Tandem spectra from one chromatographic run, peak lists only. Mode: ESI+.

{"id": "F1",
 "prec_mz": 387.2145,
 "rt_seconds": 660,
 "ions": [[109.1054,8],[115.9843,8],[117.9658,11],[174.1153,16],[187.9606,10],[237.1563,8],[241.1067,9],[267.2819,10],[268.9681,7],[283.1600,15],[295.1915,9],[299.1563,9],[310.8531,9],[324.3293,9],[341.2090,24],[342.2065,22],[385.2729,27],[387.2115,100]]}

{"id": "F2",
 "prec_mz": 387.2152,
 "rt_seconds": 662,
 "ions": [[124.0902,12],[189.0116,13],[221.1254,10],[225.1253,10],[241.1224,13],[247.2609,13],[271.1508,11],[283.1656,20],[285.1615,11],[287.1591,11],[310.1528,11],[329.1630,12],[339.2224,11],[341.2044,65],[342.2107,22],[343.2325,11],[385.2703,30],[387.2141,100]]}

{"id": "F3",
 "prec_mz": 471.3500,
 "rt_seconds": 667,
 "ions": [[115.9695,9],[117.9647,7],[135.9705,5],[148.0742,6],[177.1242,7],[245.0091,6],[245.1087,5],[246.8735,8],[282.1582,6],[284.1352,7],[317.1168,6],[379.3344,6],[427.3070,6],[429.3024,6],[439.7911,5],[443.2624,5],[453.3307,6],[471.3503,100]]}

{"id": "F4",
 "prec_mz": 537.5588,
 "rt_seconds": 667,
 "ions": [[87.0470,3],[89.0636,3],[95.0561,3],[109.1088,3],[117.9663,4],[208.8813,3],[256.2756,5],[274.1224,3],[280.3286,3],[281.3103,16],[282.1356,3],[282.2913,100],[283.2937,31],[284.3014,4],[299.3174,40],[300.3248,5],[310.3336,4],[537.5614,7]]}

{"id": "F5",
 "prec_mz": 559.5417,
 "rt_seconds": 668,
 "ions": [[87.0489,6],[117.9608,5],[133.0909,5],[139.0809,5],[190.9935,4],[255.0370,5],[259.2162,4],[282.2892,4],[311.9876,4],[314.1967,5],[411.3024,4],[470.3351,3],[479.3021,4],[499.5587,6],[515.3404,6],[516.3524,4],[533.3617,3],[559.5409,100]]}

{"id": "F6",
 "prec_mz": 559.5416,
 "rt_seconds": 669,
 "ions": [[95.0892,5],[123.0808,3],[138.8795,3],[177.1170,3],[249.0221,2],[283.1354,3],[295.2889,3],[307.9944,2],[321.3058,2],[342.9212,3],[412.2954,3],[422.4570,2],[464.9319,3],[505.8443,4],[515.3458,6],[522.0007,2],[557.3681,3],[559.5420,100]]}

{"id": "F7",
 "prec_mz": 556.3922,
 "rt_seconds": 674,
 "ions": [[87.0480,69],[89.0625,34],[115.9714,32],[133.0901,35],[171.0523,28],[195.1310,36],[225.1525,33],[243.2265,25],[256.2731,27],[270.2874,100],[271.2920,29],[307.0137,28],[311.3083,49],[400.9773,27],[531.1363,28],[553.3585,36],[553.8732,27],[554.5758,26]]}

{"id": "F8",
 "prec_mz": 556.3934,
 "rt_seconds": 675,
 "ions": [[87.0468,100],[133.0910,84],[134.0905,48],[135.9756,51],[145.0949,52],[174.0742,52],[184.2191,54],[283.1853,73],[283.2823,41],[421.2439,45],[436.2061,49],[485.7743,42],[513.4013,46],[513.4464,45],[554.2882,45],[554.4044,91],[554.5768,64],[556.3917,43]]}

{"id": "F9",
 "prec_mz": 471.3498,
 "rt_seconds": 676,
 "ions": [[115.9677,8],[117.9630,10],[227.2040,11],[261.9570,8],[285.1256,9],[310.3256,9],[340.6788,8],[352.0518,12],[361.9872,10],[380.3354,7],[408.0152,11],[414.8096,8],[424.5062,9],[425.2643,8],[425.3094,10],[427.2838,9],[431.0150,7],[471.3466,100]]}

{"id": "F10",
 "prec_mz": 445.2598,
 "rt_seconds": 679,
 "ions": [[98.9641,13],[106.9527,11],[155.2003,11],[166.9741,11],[169.0148,12],[174.9589,11],[205.0031,12],[218.9936,11],[273.0730,16],[275.0708,12],[341.2157,13],[342.2101,12],[354.2424,11],[399.2522,36],[421.9942,12],[443.3103,16],[443.3585,12],[445.2571,100]]}

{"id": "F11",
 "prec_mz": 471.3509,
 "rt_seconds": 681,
 "ions": [[117.9633,8],[206.1413,11],[215.0380,9],[217.0864,8],[223.0079,12],[246.0137,14],[252.9847,9],[256.8157,8],[261.0061,12],[263.9080,7],[266.9850,9],[299.3274,8],[353.1802,7],[369.2218,9],[387.0029,11],[427.2947,8],[469.2636,9],[471.3504,100]]}

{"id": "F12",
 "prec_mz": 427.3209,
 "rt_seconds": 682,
 "ions": [[117.0085,9],[150.9604,7],[193.1705,8],[208.9219,7],[212.9404,8],[215.1048,10],[243.2863,8],[324.3456,6],[335.9768,6],[365.1224,7],[381.3141,8],[381.9854,5],[385.2445,5],[387.0024,10],[412.3763,6],[425.3141,7],[425.3838,8],[427.3201,100]]}

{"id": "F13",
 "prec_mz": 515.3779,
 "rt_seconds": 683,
 "ions": [[170.1570,10],[181.9490,11],[183.0098,9],[190.9142,9],[203.0415,10],[258.0593,9],[264.2695,13],[279.8268,10],[284.1902,12],[289.1448,11],[318.8021,11],[319.0080,11],[404.1898,10],[408.7992,9],[427.2967,9],[469.3243,16],[472.3213,10],[515.3807,100]]}

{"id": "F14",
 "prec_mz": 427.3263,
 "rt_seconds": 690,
 "ions": [[90.9788,7],[95.0336,8],[106.9537,9],[143.9656,9],[183.0620,7],[190.9071,7],[190.9868,7],[210.0943,6],[245.1550,7],[279.1472,7],[288.1705,8],[298.1194,7],[349.7828,7],[365.1129,7],[372.1287,9],[378.1431,6],[381.0131,7],[427.3225,100]]}

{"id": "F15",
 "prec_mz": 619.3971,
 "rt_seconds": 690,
 "ions": [[168.0821,9],[229.9408,9],[287.0141,9],[288.9776,12],[289.9449,8],[305.0032,9],[365.9152,10],[433.2374,8],[461.4308,8],[490.3191,9],[520.0210,9],[529.3516,9],[540.0231,20],[573.4026,8],[574.3855,16],[599.0354,9],[617.4284,12],[619.3973,100]]}

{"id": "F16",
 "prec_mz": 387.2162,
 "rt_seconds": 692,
 "ions": [[137.1421,11],[176.0130,14],[184.8973,11],[193.0159,13],[227.1026,11],[238.9646,10],[250.2379,12],[283.1622,20],[283.1992,16],[287.1540,13],[297.1780,12],[325.3491,10],[338.9717,11],[341.2116,23],[382.0362,11],[385.2740,24],[385.3359,11],[387.2170,100]]}

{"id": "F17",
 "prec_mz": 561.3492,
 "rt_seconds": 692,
 "ions": [[139.0718,9],[158.9752,18],[172.9851,8],[183.0718,9],[222.9336,10],[247.0342,10],[282.3000,11],[324.9871,10],[457.2948,15],[457.9544,10],[478.1985,9],[515.3428,22],[517.3469,9],[531.2532,10],[555.1321,9],[559.4037,55],[559.5430,100],[561.3476,90]]}

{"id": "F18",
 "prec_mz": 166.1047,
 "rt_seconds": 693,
 "ions": [[83.0652,16],[84.0501,15],[84.0629,10],[85.0830,21],[94.0684,13],[106.0750,10],[106.9058,11],[107.0641,17],[108.0869,16],[120.0887,11],[124.0921,100],[124.1152,13],[125.0963,24],[125.9603,8],[126.0094,10],[139.1257,13]]}

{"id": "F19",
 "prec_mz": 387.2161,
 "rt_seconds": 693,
 "ions": [[115.9679,10],[167.0388,11],[170.9957,10],[172.0033,10],[174.0639,13],[177.1383,10],[189.0099,11],[191.0158,10],[245.0508,10],[261.1247,10],[265.2594,11],[311.2723,10],[341.2108,49],[342.2146,15],[344.2480,13],[371.1913,11],[385.2774,33],[387.2161,100]]}

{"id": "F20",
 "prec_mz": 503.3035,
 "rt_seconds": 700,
 "ions": [[241.1294,10],[267.0589,9],[269.0052,8],[301.1557,7],[357.2783,7],[365.1180,7],[365.9885,8],[399.2466,11],[400.2539,7],[412.7067,7],[415.2394,9],[428.2417,10],[443.0044,10],[457.2977,27],[459.2987,17],[501.3603,13],[501.4047,9],[503.3029,100]]}

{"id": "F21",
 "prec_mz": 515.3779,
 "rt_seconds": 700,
 "ions": [[115.9763,13],[128.0661,13],[133.9785,18],[205.1258,9],[213.0683,9],[235.0466,10],[256.2513,10],[265.0453,9],[414.4007,11],[427.1440,12],[451.2520,13],[467.1330,10],[469.3328,18],[470.3395,10],[473.3148,10],[474.0634,12],[478.5017,13],[515.3774,100]]}

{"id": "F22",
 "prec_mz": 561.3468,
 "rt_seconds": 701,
 "ions": [[115.0809,8],[156.1108,11],[185.0808,9],[204.1389,8],[234.0023,12],[270.9488,14],[282.2859,10],[289.2728,8],[300.1594,8],[411.3347,9],[451.2139,8],[458.2895,10],[515.3378,15],[517.3320,8],[553.4739,10],[559.4052,100],[559.5349,43],[561.3444,96]]}

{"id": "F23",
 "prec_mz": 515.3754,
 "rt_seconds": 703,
 "ions": [[115.9698,9],[121.0314,9],[131.0894,8],[201.0208,8],[256.2747,8],[257.2770,8],[273.1654,8],[275.2822,8],[286.1469,7],[303.7763,9],[326.1879,7],[354.8211,8],[411.2983,7],[413.8180,9],[427.2861,10],[444.0341,8],[445.3044,9],[515.3771,100]]}

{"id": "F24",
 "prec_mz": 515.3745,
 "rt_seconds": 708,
 "ions": [[115.9680,11],[117.9762,12],[222.1656,9],[228.2456,10],[249.8010,10],[256.2743,8],[283.2696,10],[283.3031,10],[287.1204,12],[297.2090,9],[411.2915,12],[423.0708,9],[470.3393,12],[472.3132,9],[472.7972,12],[512.2770,8],[512.5201,9],[515.3785,100]]}

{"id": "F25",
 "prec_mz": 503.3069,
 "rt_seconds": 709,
 "ions": [[115.9681,17],[121.0690,11],[133.9367,7],[275.9498,10],[306.2390,7],[353.2550,7],[377.6660,7],[395.0105,8],[399.2433,8],[457.2972,38],[457.4869,9],[457.9888,8],[459.2533,7],[459.3050,8],[477.2386,8],[501.3627,14],[501.4739,11],[503.3036,100]]}

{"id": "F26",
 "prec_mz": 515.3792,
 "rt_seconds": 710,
 "ions": [[75.0481,9],[193.0989,10],[215.0322,10],[232.8762,11],[256.2744,9],[271.9781,11],[284.0833,10],[289.8217,14],[295.0674,8],[314.9594,9],[318.8168,11],[354.8335,13],[365.1204,10],[392.2574,8],[397.0123,8],[469.3316,15],[469.3698,9],[515.3787,100]]}

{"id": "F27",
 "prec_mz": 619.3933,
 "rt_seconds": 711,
 "ions": [[117.9696,10],[123.0543,22],[125.9982,12],[143.0858,15],[235.9714,15],[268.9893,10],[285.1729,10],[500.3285,14],[508.0376,11],[541.0286,11],[571.4946,10],[573.3979,11],[574.4138,14],[594.4278,17],[594.9417,10],[617.3724,11],[617.4357,12],[619.3947,100]]}

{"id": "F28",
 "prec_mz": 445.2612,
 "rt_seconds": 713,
 "ions": [[101.0618,11],[107.9752,10],[108.0868,11],[149.0514,10],[161.1032,10],[176.9794,8],[178.0601,8],[216.0036,8],[237.1791,9],[312.3358,8],[341.2129,13],[354.2560,10],[399.2542,36],[400.2517,16],[417.2713,11],[443.3056,15],[443.3579,12],[445.2593,100]]}

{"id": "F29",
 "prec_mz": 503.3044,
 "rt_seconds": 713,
 "ions": [[117.9631,10],[143.0026,13],[177.0456,11],[235.0530,11],[249.2793,11],[311.1949,10],[333.9754,10],[343.1936,10],[363.8546,10],[365.1177,27],[388.2155,10],[399.2491,13],[413.9844,10],[456.0075,10],[457.2946,21],[465.2405,12],[501.3997,13],[503.3058,100]]}

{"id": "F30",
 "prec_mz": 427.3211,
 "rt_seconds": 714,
 "ions": [[115.9679,11],[124.0930,8],[132.9926,8],[134.0976,9],[155.0151,8],[191.0378,9],[213.0803,8],[220.1520,9],[263.2622,7],[288.9658,9],[329.1720,9],[379.3131,10],[381.2826,10],[381.9778,8],[385.2074,8],[424.9412,8],[425.3412,8],[427.3213,100]]}

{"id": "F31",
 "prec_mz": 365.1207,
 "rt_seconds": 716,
 "ions": [[111.0100,10],[121.9934,7],[129.9945,10],[132.9945,8],[141.0076,7],[161.0957,9],[163.0162,12],[171.0031,11],[173.9927,7],[185.0428,8],[235.9678,8],[305.0929,10],[308.9994,8],[317.2131,8],[319.2417,11],[330.8396,7],[363.1792,11],[365.1203,100]]}

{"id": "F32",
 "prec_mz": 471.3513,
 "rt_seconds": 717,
 "ions": [[115.9655,8],[132.9922,9],[170.0607,9],[172.1228,8],[230.0896,8],[311.1733,9],[319.0605,10],[321.0771,8],[386.9937,7],[401.0017,8],[407.9786,9],[423.3597,7],[425.3235,7],[427.2422,8],[468.4794,8],[468.6979,9],[469.4170,8],[471.3498,100]]}

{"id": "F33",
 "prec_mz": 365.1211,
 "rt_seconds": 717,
 "ions": [[101.0614,7],[116.9737,7],[149.1479,9],[158.9674,7],[184.0837,8],[203.0678,7],[217.0384,6],[229.0771,7],[290.7143,9],[305.0887,8],[305.1099,12],[306.1329,8],[325.0142,6],[343.9736,6],[347.1131,8],[347.1592,6],[363.2076,7],[365.1201,100]]}

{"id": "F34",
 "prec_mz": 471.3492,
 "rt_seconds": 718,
 "ions": [[132.9933,9],[133.9843,9],[233.0843,8],[264.2716,8],[277.2245,9],[307.1599,8],[335.1378,8],[338.0813,9],[363.2998,8],[363.9670,8],[379.3347,8],[386.2073,8],[389.2254,8],[404.2001,10],[405.9566,8],[425.3042,8],[468.4949,8],[471.3475,100]]}

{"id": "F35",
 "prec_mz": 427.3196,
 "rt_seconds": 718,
 "ions": [[61.0357,9],[125.0422,10],[133.0929,8],[144.9509,8],[198.9624,9],[224.0054,10],[255.9803,9],[257.0756,13],[280.8942,8],[285.0879,9],[319.3903,10],[321.3474,9],[340.0727,9],[378.9786,8],[381.1878,8],[381.2838,9],[425.3949,8],[427.3210,100]]}

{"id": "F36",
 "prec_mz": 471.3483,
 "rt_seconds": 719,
 "ions": [[97.1194,13],[115.9715,8],[140.9858,8],[161.0291,8],[168.9833,7],[184.9989,7],[203.0007,8],[256.9731,8],[272.9179,8],[309.2499,7],[314.1144,7],[331.1965,7],[378.3009,9],[390.3590,7],[406.0080,7],[443.3456,7],[469.3783,7],[471.3472,100]]}

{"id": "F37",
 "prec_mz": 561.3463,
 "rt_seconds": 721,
 "ions": [[102.8820,10],[131.0752,11],[156.0257,9],[175.1373,10],[191.0806,8],[227.0442,8],[299.1567,8],[299.3080,9],[314.9676,9],[418.6591,8],[515.3407,37],[516.3510,12],[521.0555,9],[545.5864,9],[549.8668,9],[559.3989,72],[559.5410,55],[561.3463,100]]}

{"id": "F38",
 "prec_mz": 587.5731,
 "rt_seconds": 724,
 "ions": [[157.1285,3],[253.0822,3],[269.0218,2],[294.1046,3],[336.8006,2],[357.2109,3],[365.1146,6],[455.1078,3],[506.0140,2],[520.9517,3],[523.3412,3],[523.9918,2],[552.6843,2],[567.5707,3],[583.4278,3],[585.9275,3],[586.0574,2],[587.5726,100]]}

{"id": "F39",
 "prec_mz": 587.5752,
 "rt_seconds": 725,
 "ions": [[117.9697,1],[163.1182,2],[213.0166,2],[248.9910,2],[253.0795,2],[291.1668,1],[365.1353,2],[378.9998,1],[385.0498,2],[397.7532,2],[417.2354,2],[440.2440,1],[454.5447,2],[499.5468,2],[529.5364,2],[543.3681,2],[565.3951,1],[587.5745,100]]}

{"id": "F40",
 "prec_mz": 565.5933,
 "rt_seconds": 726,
 "ions": [[151.0265,4],[193.1486,3],[199.8308,3],[281.3065,12],[282.2928,79],[283.2943,21],[299.3183,21],[300.3208,10],[309.3406,26],[310.3241,100],[311.3249,29],[319.0119,4],[327.3524,22],[328.3537,7],[341.1091,3],[561.3701,3],[562.3541,6],[565.5864,12]]}

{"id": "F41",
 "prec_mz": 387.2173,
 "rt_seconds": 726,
 "ions": [[118.9737,8],[198.1958,11],[207.0842,8],[211.0972,9],[219.0357,9],[219.0739,11],[226.1360,9],[283.1643,16],[295.2244,10],[299.1668,11],[301.8987,9],[328.2531,11],[340.3751,9],[341.2076,53],[342.2087,34],[384.3051,10],[385.2676,58],[387.2153,100]]}

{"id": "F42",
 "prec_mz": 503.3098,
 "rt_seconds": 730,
 "ions": [[69.0294,9],[87.0497,12],[200.0879,15],[301.1825,9],[316.3705,8],[339.1752,12],[358.1958,11],[365.1232,18],[380.9630,9],[399.2570,14],[422.9956,8],[437.2984,9],[455.3023,9],[457.2962,10],[458.3021,21],[465.0211,9],[501.3674,9],[503.3099,100]]}

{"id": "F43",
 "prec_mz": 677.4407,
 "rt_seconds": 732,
 "ions": [[104.9969,9],[177.0224,10],[190.9120,10],[226.9624,11],[253.2287,11],[260.9938,13],[341.2017,10],[365.1147,12],[429.1700,10],[479.0000,11],[495.2910,11],[559.8934,11],[574.4089,11],[607.4222,9],[640.4520,11],[640.9257,13],[675.5113,11],[677.4425,100]]}

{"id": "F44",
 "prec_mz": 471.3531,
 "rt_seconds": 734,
 "ions": [[115.9644,12],[133.0939,14],[157.1117,8],[175.0377,11],[191.0302,8],[215.2571,10],[254.9916,10],[271.1727,9],[283.1565,9],[341.2126,10],[349.2354,9],[365.1388,8],[379.3351,9],[403.1606,8],[405.0309,8],[419.0087,8],[469.3334,10],[471.3511,100]]}

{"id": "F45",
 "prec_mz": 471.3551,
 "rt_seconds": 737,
 "ions": [[115.9643,7],[117.9681,9],[155.0853,8],[167.0552,8],[172.9755,7],[190.9070,9],[369.1355,6],[370.2708,6],[372.9995,8],[387.0006,8],[388.3040,6],[404.4119,8],[425.3137,8],[425.3452,7],[427.2797,6],[428.2818,6],[469.3992,6],[471.3537,100]]}

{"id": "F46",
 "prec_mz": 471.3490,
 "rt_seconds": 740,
 "ions": [[115.9679,9],[115.9914,9],[169.0179,8],[173.0137,7],[178.1637,11],[193.0130,7],[200.0386,8],[228.9577,7],[251.0781,9],[260.8067,7],[281.1653,8],[323.2867,7],[365.1224,8],[369.2633,9],[425.3452,12],[427.2989,11],[467.7698,8],[471.3485,100]]}

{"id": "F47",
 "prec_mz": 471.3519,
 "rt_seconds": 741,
 "ions": [[97.0710,13],[115.9700,8],[174.0482,9],[181.0571,7],[187.0253,6],[189.0235,6],[196.9353,6],[199.0052,7],[210.9872,7],[217.0246,8],[218.9795,6],[246.8060,6],[271.1718,9],[299.1035,9],[360.1404,9],[379.4214,8],[428.2958,9],[471.3491,100]]}

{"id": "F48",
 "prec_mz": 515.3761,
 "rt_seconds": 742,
 "ions": [[80.9856,8],[82.0842,11],[182.8968,9],[191.1202,9],[256.2804,8],[257.1436,9],[280.9986,9],[302.0227,8],[319.0009,10],[353.6992,8],[399.2688,9],[430.3265,8],[450.9994,8],[467.3571,10],[469.3248,12],[513.3636,11],[513.4290,11],[515.3757,100]]}

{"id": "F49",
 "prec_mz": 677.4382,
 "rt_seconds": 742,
 "ions": [[80.9552,10],[159.1386,8],[163.0038,9],[190.7741,8],[261.2339,8],[312.0443,8],[319.0045,8],[358.9868,7],[365.1205,7],[421.0853,7],[440.2435,7],[461.0266,8],[495.3163,7],[545.1903,10],[633.2618,9],[663.4331,7],[675.4775,15],[677.4424,100]]}

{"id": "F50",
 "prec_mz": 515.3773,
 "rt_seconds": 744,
 "ions": [[134.0885,7],[168.0709,8],[168.9225,8],[177.1782,9],[184.8947,7],[199.0644,8],[219.0122,8],[227.9063,7],[249.0507,7],[257.9096,9],[270.7893,11],[367.3066,8],[406.4276,7],[411.2970,8],[432.0031,9],[466.3870,7],[513.5288,7],[515.3768,100]]}

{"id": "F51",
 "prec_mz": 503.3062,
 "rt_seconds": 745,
 "ions": [[80.9553,7],[117.9611,7],[133.9780,7],[177.0194,6],[237.0846,7],[321.8303,6],[333.1154,6],[365.1220,40],[366.1299,7],[411.2818,6],[431.1729,9],[442.1816,7],[443.0222,6],[443.0515,7],[454.9729,7],[457.2958,34],[458.3024,13],[503.3041,100]]}

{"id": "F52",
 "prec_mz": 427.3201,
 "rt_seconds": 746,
 "ions": [[117.9589,9],[133.0889,8],[133.9803,8],[137.0257,8],[222.9840,10],[229.0872,8],[245.1443,9],[251.1948,8],[269.1819,10],[307.1056,7],[310.3471,8],[346.2021,7],[363.9953,8],[365.1226,10],[381.2865,25],[425.2885,10],[425.3799,7],[427.3203,100]]}

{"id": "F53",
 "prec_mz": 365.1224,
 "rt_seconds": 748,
 "ions": [[119.9624,4],[178.8225,4],[198.9886,5],[203.0587,7],[210.1191,6],[219.1033,4],[258.9705,4],[295.0979,5],[305.0948,6],[317.7206,7],[325.9877,5],[347.1118,11],[347.1904,5],[363.1687,9],[365.1219,100]]}

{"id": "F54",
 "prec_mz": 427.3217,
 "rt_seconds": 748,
 "ions": [[115.9695,9],[121.0076,9],[140.0206,7],[153.0340,7],[190.9747,8],[211.9067,6],[261.0831,7],[272.1386,10],[330.3851,6],[333.0899,8],[361.1562,7],[365.1163,8],[369.2521,6],[379.9911,8],[413.6977,9],[423.9993,8],[425.3122,11],[427.3236,100]]}

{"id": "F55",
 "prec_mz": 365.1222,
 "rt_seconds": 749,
 "ions": [[115.9680,3],[124.9761,4],[156.9843,4],[163.0091,5],[185.0486,4],[185.1083,4],[188.1037,3],[203.0600,4],[204.0629,4],[205.9415,3],[218.9769,5],[235.0778,4],[305.0972,5],[312.1185,3],[323.0084,3],[345.0418,3],[347.1040,14],[365.1213,100]]}

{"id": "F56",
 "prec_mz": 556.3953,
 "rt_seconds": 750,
 "ions": [[87.0517,23],[89.0620,23],[133.0982,21],[157.1288,17],[160.9899,18],[204.9499,22],[256.2743,17],[270.1582,19],[274.9764,26],[307.9634,19],[365.1200,100],[366.1264,27],[380.0030,21],[421.3715,17],[489.1860,17],[530.3649,17],[553.3679,20],[553.6672,21]]}

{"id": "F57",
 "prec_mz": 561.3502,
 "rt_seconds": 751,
 "ions": [[110.0469,11],[243.2959,9],[310.3217,14],[322.9763,9],[327.0117,12],[347.1425,10],[364.0866,9],[365.1276,9],[405.0220,10],[416.9838,10],[425.0031,9],[470.2546,10],[515.3466,21],[515.4182,12],[517.3472,10],[559.4048,76],[559.5425,52],[561.3502,100]]}

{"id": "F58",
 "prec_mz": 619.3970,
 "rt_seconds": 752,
 "ions": [[132.9973,9],[168.0091,10],[177.1358,9],[231.9094,11],[248.8782,11],[268.9767,10],[280.0800,10],[336.9618,9],[425.1753,9],[431.9287,9],[447.7339,10],[515.3303,8],[559.3843,10],[573.3868,11],[574.3791,14],[604.0156,10],[617.4341,16],[619.3929,100]]}

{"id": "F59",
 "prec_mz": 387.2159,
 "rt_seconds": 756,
 "ions": [[132.9949,8],[156.0019,14],[181.8955,8],[184.8973,11],[187.0309,9],[225.1192,8],[232.1485,10],[233.0481,11],[281.9694,9],[283.1591,14],[299.1690,8],[339.2170,11],[341.2072,36],[342.2167,22],[359.2320,9],[384.8039,8],[385.2762,23],[387.2166,100]]}

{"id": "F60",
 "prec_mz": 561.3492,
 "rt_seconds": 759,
 "ions": [[93.0744,10],[175.0520,8],[218.9271,7],[242.7415,7],[282.2946,13],[310.3197,11],[326.1391,8],[358.7919,8],[399.2539,7],[436.4778,7],[457.2967,10],[458.3042,8],[515.3448,26],[516.3461,10],[558.4449,10],[559.4055,73],[559.5487,29],[561.3497,100]]}

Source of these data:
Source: Homo sapiens
Instrument: maXis
Sample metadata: material: breast milk; method: C18 RP-UHPLC, positive mode, maXis Impact; extract: 80% ethanol
Project: Breast Milk metabolomics - Solvent Screen - take 2
MassIVE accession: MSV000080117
